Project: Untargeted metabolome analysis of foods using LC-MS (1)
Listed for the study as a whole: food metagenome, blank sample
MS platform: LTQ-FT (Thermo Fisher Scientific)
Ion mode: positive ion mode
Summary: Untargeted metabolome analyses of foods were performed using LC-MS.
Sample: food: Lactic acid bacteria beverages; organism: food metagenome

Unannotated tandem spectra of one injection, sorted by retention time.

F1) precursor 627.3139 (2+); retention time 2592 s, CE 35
245.2621   11
489.3383   31
521.7761   3
553.8813   13
560.2536   16
561.2774   3
595.2580   4
618.4937   3
694.4555   23
695.5481   2
765.4802   58
766.5939   10
862.5640   5
1009.5120   100
1010.6792   21

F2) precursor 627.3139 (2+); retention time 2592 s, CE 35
245.1823   21
489.2571   32
490.3566   3
521.7928   5
553.8857   11
554.5452   3
560.3849   19
561.3782   6
618.9892   3
694.4099   24
695.4410   6
765.4799   60
766.5561   23
862.6851   2
879.4622   5
1009.5869   100
1010.5961   41
1011.5662   3

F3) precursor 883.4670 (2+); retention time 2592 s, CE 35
653.8027   31
654.5273   8
709.3405   11
734.7606   15
735.7200   51
785.1171   9
811.8096   8
1060.6299   15
1061.6212   21
1062.6160   17
1304.7979   12
1305.9852   27
1306.8279   26
1307.7717   17
1524.8102   46
1525.8528   100
1526.8286   80
1527.9832   11

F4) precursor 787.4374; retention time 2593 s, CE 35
313.1334   2
323.2916   9
394.2529   4
412.2255   5
470.3680   9
526.3737   3
539.3959   4
543.4332   25
557.4138   7
621.4450   3
628.5159   7
638.4127   30
639.4725   2
640.4446   19
656.4809   100
769.4595   14
770.5478   2

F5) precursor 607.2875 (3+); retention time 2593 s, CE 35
201.0338   4
300.0927   6
540.9207   8
558.8150   14
573.0817   16
573.8538   8
592.5450   14
678.5159   7
679.3945   45
680.0869   13
752.3113   4
760.8720   59
761.6188   13
787.7540   4
788.9302   30
789.5765   12
809.5800   18
810.6512   100

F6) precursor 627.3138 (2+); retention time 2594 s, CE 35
245.1320   18
489.2609   30
490.3279   3
521.8353   3
554.0789   11
560.4448   14
694.4908   22
695.6411   3
747.6292   3
765.4539   60
766.6473   11
862.5837   3
991.6578   2
1009.5696   100
1010.5920   24

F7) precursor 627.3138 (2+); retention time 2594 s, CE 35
245.2098   23
246.2436   3
489.2581   34
490.3998   6
521.8965   3
554.0189   12
560.3113   17
561.3181   4
597.6927   3
618.5300   3
694.3775   24
695.5438   5
765.4576   72
766.4647   25
862.6081   3
879.3862   2
1009.5399   100
1010.5901   49

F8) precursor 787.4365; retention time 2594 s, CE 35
323.2633   11
392.3209   3
410.3051   3
412.2509   5
470.3126   13
491.3851   2
509.3168   3
525.5431   4
539.3309   5
543.4107   28
557.4122   8
610.4371   3
621.5587   3
628.5464   7
638.4016   47
640.4532   21
656.3755   100
769.4974   18

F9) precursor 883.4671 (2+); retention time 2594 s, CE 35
653.2009   11
654.1569   31
735.4564   56
736.2441   17
763.8882   10
803.6039   12
808.5531   12
1060.6564   14
1061.5928   23
1062.6552   16
1063.4872   10
1305.7010   19
1306.6561   27
1307.7544   32
1524.8513   25
1525.8649   75
1526.8253   100
1527.9625   16

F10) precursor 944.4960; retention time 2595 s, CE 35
358.2333   11
472.3552   41
568.2316   16
586.3580   27
603.3879   44
682.3491   11
683.2204   30
700.4133   11
716.5300   73
777.6389   14
778.3054   12
795.4888   100
796.3823   64
812.7489   15
813.5331   94
887.6924   18
926.5717   53
927.6689   11

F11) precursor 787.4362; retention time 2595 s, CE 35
323.2196   9
392.3333   3
394.2980   5
410.3105   3
412.3177   3
470.3471   9
509.3262   3
525.3788   3
539.3787   4
543.4313   21
557.4120   10
610.3704   3
621.4337   5
628.4526   7
638.3984   48
640.4646   17
656.4147   100
769.4838   14

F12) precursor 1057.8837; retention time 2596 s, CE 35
635.3386   40
638.5542   33
1011.8733   36
1012.8837   74
1016.0571   99
1021.8290   60
1026.9176   44
1029.2802   100
